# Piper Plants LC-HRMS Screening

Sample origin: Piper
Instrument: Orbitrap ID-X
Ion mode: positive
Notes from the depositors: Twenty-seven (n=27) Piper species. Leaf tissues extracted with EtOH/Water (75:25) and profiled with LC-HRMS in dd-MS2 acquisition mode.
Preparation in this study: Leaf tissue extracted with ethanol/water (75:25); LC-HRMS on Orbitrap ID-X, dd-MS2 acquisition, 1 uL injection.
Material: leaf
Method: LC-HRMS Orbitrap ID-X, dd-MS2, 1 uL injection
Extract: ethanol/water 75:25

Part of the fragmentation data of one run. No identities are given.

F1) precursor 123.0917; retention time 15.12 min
Very strong (> 60 %): 123.092 | Strong (25–60 %): 82.065 | Medium (5–25 %): 55.054 81.070 79.054 80.057 67.042 | Weak (≤ 5 %): 67.054 80.049 108.068 65.038 108.076 53.039 95.085 81.058 106.065 93.070 96.081 77.038

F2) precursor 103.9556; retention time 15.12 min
Very strong (> 60 %): 62.929 60.081 | Strong (25–60 %): 58.065 | Medium (5–25 %): 59.991

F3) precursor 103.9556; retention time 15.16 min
Very strong (> 60 %): 62.929 60.081 | Strong (25–60 %): 58.065 | Medium (5–25 %): 56.049

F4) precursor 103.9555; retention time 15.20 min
Very strong (> 60 %): 62.929 60.081 | Strong (25–60 %): 58.065 | Medium (5–25 %): 56.049

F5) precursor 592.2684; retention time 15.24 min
Very strong (> 60 %): 459.217 533.254 | Strong (25–60 %): 592.266 | Medium (5–25 %): 460.225 519.239 492.251 532.242 461.233 491.244 577.244 505.223 517.222 | Weak (≤ 5 %): 487.248 560.242 520.241 549.248 504.250 433.238 473.233 506.267

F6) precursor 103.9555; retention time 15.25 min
Very strong (> 60 %): 62.929 60.081 | Strong (25–60 %): 58.065 | Medium (5–25 %): 56.050

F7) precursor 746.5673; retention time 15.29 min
Very strong (> 60 %): 89.061 95.087 | Strong (25–60 %): 575.514 195.006 133.088 603.543 109.103 183.045 83.087 | Medium (5–25 %): 123.119 311.300 337.281 313.280 121.103 87.045 97.103 155.013 93.071 263.242 137.135 184.077 135.119

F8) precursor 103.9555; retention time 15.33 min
Very strong (> 60 %): 62.929 60.081 | Strong (25–60 %): 58.065

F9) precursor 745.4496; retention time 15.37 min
Very strong (> 60 %): 521.318 465.218 | Medium (5–25 %): 247.135 337.280 243.088 | Weak (≤ 5 %): 85.030 583.408 97.030 95.087 195.006 147.119 263.241 521.226 185.045 109.103 281.181 91.040 127.041 521.179 93.071 465.140

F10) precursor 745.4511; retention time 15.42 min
Very strong (> 60 %): 467.224 466.221 | Strong (25–60 %): 523.323 465.217 522.321 | Medium (5–25 %): 521.318 89.061 95.086 83.049 242.958 229.764 149.866 97.030 127.041 123.926

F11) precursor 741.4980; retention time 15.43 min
Very strong (> 60 %): 95.087 338.283 337.280 93.071 147.119 | Strong (25–60 %): 281.180 171.120 544.417 91.056 207.142 109.103 282.184 600.518 107.087 161.135 121.103 148.122 105.071 119.087 123.119 133.103 | Medium (5–25 %): 189.130

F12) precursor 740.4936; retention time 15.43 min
Very strong (> 60 %): 337.280 95.087 93.071 147.119 281.180 | Strong (25–60 %): 543.414 171.120 109.103 599.514 91.055 207.141 161.135 105.071 107.087 | Medium (5–25 %): 119.087 133.103 121.103 189.130 123.119 263.241 83.087 135.119

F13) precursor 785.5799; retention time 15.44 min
Very strong (> 60 %): 184.073 | Strong (25–60 %): 185.077 | Medium (5–25 %): 186.078 86.096 | Weak (≤ 5 %): 125.000

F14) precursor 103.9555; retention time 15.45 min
Very strong (> 60 %): 62.929 60.081 | Strong (25–60 %): 58.065 | Medium (5–25 %): 56.049

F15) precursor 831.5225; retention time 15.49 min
Very strong (> 60 %): 519.292 831.521 | Strong (25–60 %): 553.298 335.219 | Medium (5–25 %): 521.309 | Weak (≤ 5 %): 669.467 551.282 335.259 243.084 717.417 453.210 439.194 333.204 121.101 95.085 97.028

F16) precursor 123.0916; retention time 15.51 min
Very strong (> 60 %): 123.092 | Strong (25–60 %): 82.065 | Medium (5–25 %): 80.058 55.055 79.055 | Weak (≤ 5 %): 67.042 81.070 80.050 67.055 108.069 65.039 108.077 53.039 96.081 107.069 95.050 106.066

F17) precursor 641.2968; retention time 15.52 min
Very strong (> 60 %): 599.288 | Strong (25–60 %): 555.297 | Medium (5–25 %): 598.280 440.221 511.272 497.226 425.199 439.217 424.227 512.280 565.282 597.303 539.264 540.276 437.234 496.242 423.222 | Weak (≤ 5 %): 283.265 412.225 523.275 598.184

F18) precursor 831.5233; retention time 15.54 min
Very strong (> 60 %): 519.292 831.521 | Strong (25–60 %): 553.298 | Medium (5–25 %): 521.308 335.219 551.284 453.207 717.417 669.470 439.197 335.259 | Weak (≤ 5 %): 731.437 243.084 333.203 519.201 391.243 107.085 97.028 121.101 185.042 673.468

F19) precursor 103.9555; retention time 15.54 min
Very strong (> 60 %): 62.929 60.081 | Strong (25–60 %): 58.065

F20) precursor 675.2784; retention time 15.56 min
Very strong (> 60 %): 570.225 | Strong (25–60 %): 567.238 629.239 553.221 535.210 509.232 | Medium (5–25 %): 447.257 514.235 569.219 497.202 503.245 470.248 515.242 491.242 585.251 541.255 511.214 499.206 552.214 611.228 | Weak (≤ 5 %): 555.194 526.235

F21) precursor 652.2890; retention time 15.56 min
Very strong (> 60 %): 503.245 | Strong (25–60 %): 565.246 491.209 593.277 | Medium (5–25 %): 521.255 564.238 | Weak (≤ 5 %): 477.268 549.286 537.249 502.235 536.239

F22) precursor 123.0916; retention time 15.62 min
Very strong (> 60 %): 123.092 | Strong (25–60 %): 82.065 | Medium (5–25 %): 55.054 67.042 80.057 | Weak (≤ 5 %): 79.054 81.070 67.054 108.068 108.076 80.049 65.038 53.039 106.065 54.042 95.049 96.081 107.068

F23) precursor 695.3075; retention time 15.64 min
Very strong (> 60 %): 608.300 | Strong (25–60 %): 507.240 579.265 635.287 589.247 | Medium (5–25 %): 606.248 593.277 607.291 535.273 462.242 621.267 311.295 515.208 517.222 590.256 649.267 442.174 561.249 552.500 562.260 617.273 325.846

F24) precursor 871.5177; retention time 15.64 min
Very strong (> 60 %): 519.292 871.516 | Strong (25–60 %): 593.293 773.406 | Medium (5–25 %): 375.215 338.276 495.183 337.273 | Weak (≤ 5 %): 243.084 335.259 185.043 273.184 486.716 291.196 109.101 95.085 266.739 261.222 97.028 121.101 341.773 125.095

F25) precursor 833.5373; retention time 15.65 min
Very strong (> 60 %): 833.536 521.308 | Strong (25–60 %): 335.219 553.298 | Medium (5–25 %): 765.567 337.274 | Weak (≤ 5 %): 671.483 243.084 520.294 97.028 335.266 185.042 521.216

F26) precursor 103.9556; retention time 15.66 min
Very strong (> 60 %): 60.081 62.929 | Strong (25–60 %): 58.065 | Medium (5–25 %): 56.050

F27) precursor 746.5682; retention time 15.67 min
Very strong (> 60 %): 95.087 575.514 | Strong (25–60 %): 89.061 109.103 183.045 603.545 83.087 123.119 490.247 133.088 195.006 468.266 313.280 97.103 170.983 | Medium (5–25 %): 121.103 301.217 489.245 93.071 135.119 467.260 155.013

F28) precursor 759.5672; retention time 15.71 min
Very strong (> 60 %): 184.073 | Medium (5–25 %): 185.077 186.078 86.096 | Weak (≤ 5 %): 124.999

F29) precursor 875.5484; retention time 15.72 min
Very strong (> 60 %): 875.549 595.310 | Strong (25–60 %): 521.308 777.438 377.230 | Medium (5–25 %): 497.201 | Weak (≤ 5 %): 433.256 185.082 335.084 108.870 92.949

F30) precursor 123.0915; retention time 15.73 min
Very strong (> 60 %): 123.092 | Strong (25–60 %): 82.065 | Medium (5–25 %): 67.042 | Weak (≤ 5 %): 80.058 55.054 79.055 81.070 67.055 80.050 108.069 65.039 108.077 53.039 54.034 95.049 95.086 54.042 106.066

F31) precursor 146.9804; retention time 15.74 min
Very strong (> 60 %): 64.927 | Medium (5–25 %): 105.954 123.964 | Weak (≤ 5 %): 79.054

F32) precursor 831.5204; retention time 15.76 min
Very strong (> 60 %): 521.308 831.520 | Strong (25–60 %): 551.282 | Medium (5–25 %): 333.203 733.448 453.210 337.274 | Weak (≤ 5 %): 243.084 719.434 439.193 669.471 469.207 263.236

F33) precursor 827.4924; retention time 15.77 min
Very strong (> 60 %): 519.294 521.301 520.297 | Strong (25–60 %): 551.283 811.484 331.189 | Medium (5–25 %): 332.192 243.085 333.200 549.262 533.266 731.430 335.260 185.042 95.085 531.257 698.522 279.229 | Weak (≤ 5 %): 132.167 124.160 109.101 129.170

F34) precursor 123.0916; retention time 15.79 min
Very strong (> 60 %): 123.091 | Strong (25–60 %): 82.065 | Medium (5–25 %): 55.054 | Weak (≤ 5 %): 67.041 80.057 79.054 81.070 80.049 108.068 67.054 65.038 108.076 53.038 54.034 95.049 106.065 54.042 95.060 107.068

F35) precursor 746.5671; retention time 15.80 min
Very strong (> 60 %): 95.087 89.061 575.513 | Strong (25–60 %): 109.103 183.045 133.088 603.545 313.280 123.119 | Medium (5–25 %): 97.103 83.087 87.045 195.006 93.071 85.102 337.279 263.241 155.013 121.103 107.087 184.077 672.210

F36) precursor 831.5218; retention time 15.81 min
Very strong (> 60 %): 831.520 551.282 521.308 | Medium (5–25 %): 333.203 453.208 733.445 439.192 | Weak (≤ 5 %): 243.084 719.432 669.468 389.231 337.273 523.313 185.042 522.311 553.281 552.291 97.028

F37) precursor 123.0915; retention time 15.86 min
Very strong (> 60 %): 123.092 | Strong (25–60 %): 82.065 | Medium (5–25 %): 55.054 | Weak (≤ 5 %): 80.058 67.042 79.054 81.070 67.054 80.050 108.069 65.039 53.039 108.077 107.069 95.049 95.086 96.081

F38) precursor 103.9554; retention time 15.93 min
Very strong (> 60 %): 62.929 60.081 | Strong (25–60 %): 58.065 | Medium (5–25 %): 59.073

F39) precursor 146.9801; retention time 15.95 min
Very strong (> 60 %): 64.927 | Medium (5–25 %): 123.964 105.954 | Weak (≤ 5 %): 79.054

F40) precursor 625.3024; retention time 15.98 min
Very strong (> 60 %): 537.250 625.302 | Strong (25–60 %): 579.261 | Medium (5–25 %): 509.253 508.243 536.240 596.263 304.776 449.232 475.208 141.059 | Weak (≤ 5 %): 440.978 164.043

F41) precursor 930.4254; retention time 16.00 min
Very strong (> 60 %): 119.085 | Strong (25–60 %): 311.295 689.241 649.213 | Medium (5–25 %): 571.169 611.199 767.284 807.327 729.277 377.056 619.432 406.314 542.482 334.164 148.846

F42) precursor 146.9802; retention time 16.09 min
Very strong (> 60 %): 64.927 | Medium (5–25 %): 105.954 123.964 | Weak (≤ 5 %): 79.054

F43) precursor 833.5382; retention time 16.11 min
Very strong (> 60 %): 521.308 833.539 | Strong (25–60 %): 553.298 | Medium (5–25 %): 335.219 337.273 | Weak (≤ 5 %): 733.451 719.436 453.208 243.083 671.485 439.192 185.042 97.028

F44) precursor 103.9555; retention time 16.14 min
Very strong (> 60 %): 62.929 60.081 | Medium (5–25 %): 58.065 56.049

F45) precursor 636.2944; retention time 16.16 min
Very strong (> 60 %): 549.286 503.244 | Strong (25–60 %): 475.213 577.281 477.228 420.231 | Medium (5–25 %): 502.237 521.218 476.219 535.234 492.252 460.226 536.244 559.273 576.273 474.242 448.260 433.239 | Weak (≤ 5 %): 449.234 434.244 462.206 518.236

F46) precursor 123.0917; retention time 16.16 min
Very strong (> 60 %): 123.092 | Strong (25–60 %): 82.065 | Medium (5–25 %): 80.057 55.054 | Weak (≤ 5 %): 67.042 79.054 81.070 80.049 67.054 108.068 65.038 108.076 53.038 107.068 81.057 54.034 54.042 106.065

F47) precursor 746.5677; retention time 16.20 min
Very strong (> 60 %): 89.061 95.087 575.513 | Strong (25–60 %): 183.045 109.103 133.088 83.087 603.544 97.103 313.279 | Medium (5–25 %): 121.103 123.118 85.102 93.071 155.013 87.045 337.278 311.300 135.118 175.151 147.119 91.055

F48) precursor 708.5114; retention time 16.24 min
Very strong (> 60 %): 495.274 | Strong (25–60 %): 551.338 | Medium (5–25 %): 439.211 607.401 | Weak (≤ 5 %): 383.147 495.189 89.061 495.152

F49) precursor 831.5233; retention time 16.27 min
Very strong (> 60 %): 831.523 521.310 | Strong (25–60 %): 551.283 | Medium (5–25 %): 523.315 333.204 522.313 813.506 293.210 332.192 331.188 428.362 | Weak (≤ 5 %): 103.085

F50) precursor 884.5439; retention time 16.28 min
Very strong (> 60 %): 545.219 547.235 | Strong (25–60 %): 605.241 533.219 606.249 | Medium (5–25 %): 473.198 474.207 517.225 506.233 574.222 546.226 530.231 534.227 | Weak (≤ 5 %): 475.213 500.221 573.215 591.228 501.203 577.243 519.205 563.227 529.221

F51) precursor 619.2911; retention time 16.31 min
Very strong (> 60 %): 619.293 | Strong (25–60 %): 559.272 | Medium (5–25 %): 591.263 487.251 | Weak (≤ 5 %): 473.235 560.280 587.267 488.258 531.242 503.246 341.307 261.222 532.249 485.232 95.085 335.258 518.235 81.070 109.101 486.240 243.211 474.243

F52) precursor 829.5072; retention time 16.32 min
Very strong (> 60 %): 521.309 531.257 | Strong (25–60 %): 549.269 829.508 811.498 331.188 451.193 | Medium (5–25 %): 731.432 313.180 243.084 337.275 593.327 95.085 273.183 587.305 350.335 222.889 | Weak (≤ 5 %): 543.651 270.016 107.085 109.101 107.033

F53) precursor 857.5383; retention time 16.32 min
Very strong (> 60 %): 857.536 519.292 579.313 | Strong (25–60 %): 361.234 759.428 | Medium (5–25 %): 481.204 695.483 | Weak (≤ 5 %): 335.256 243.084 417.260 268.004 283.998 275.200 95.085 185.042

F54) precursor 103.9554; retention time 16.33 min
Very strong (> 60 %): 60.081 62.929 | Medium (5–25 %): 58.065 56.049

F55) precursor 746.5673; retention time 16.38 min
Very strong (> 60 %): 575.513 95.087 89.061 109.103 | Strong (25–60 %): 183.045 313.279 123.118 133.088 83.087 155.013 97.102 | Medium (5–25 %): 603.543 93.071 337.278 121.103 85.102 135.119 107.087 263.241 137.135 133.103 149.134

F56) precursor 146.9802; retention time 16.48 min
Very strong (> 60 %): 64.927 | Medium (5–25 %): 105.954 123.964 | Weak (≤ 5 %): 79.054

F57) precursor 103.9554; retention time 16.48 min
Very strong (> 60 %): 60.081 62.929 | Strong (25–60 %): 58.065

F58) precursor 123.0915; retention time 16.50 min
Very strong (> 60 %): 123.092 | Strong (25–60 %): 82.065 | Medium (5–25 %): 67.041 | Weak (≤ 5 %): 55.054 80.057 79.054 108.068 81.070 80.049 65.039 67.054 108.076 53.039 95.049 54.042

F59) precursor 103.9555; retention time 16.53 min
Very strong (> 60 %): 60.081 62.929 | Medium (5–25 %): 58.065 59.073

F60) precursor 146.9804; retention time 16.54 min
Very strong (> 60 %): 64.927 | Medium (5–25 %): 105.954 123.964 | Weak (≤ 5 %): 79.054
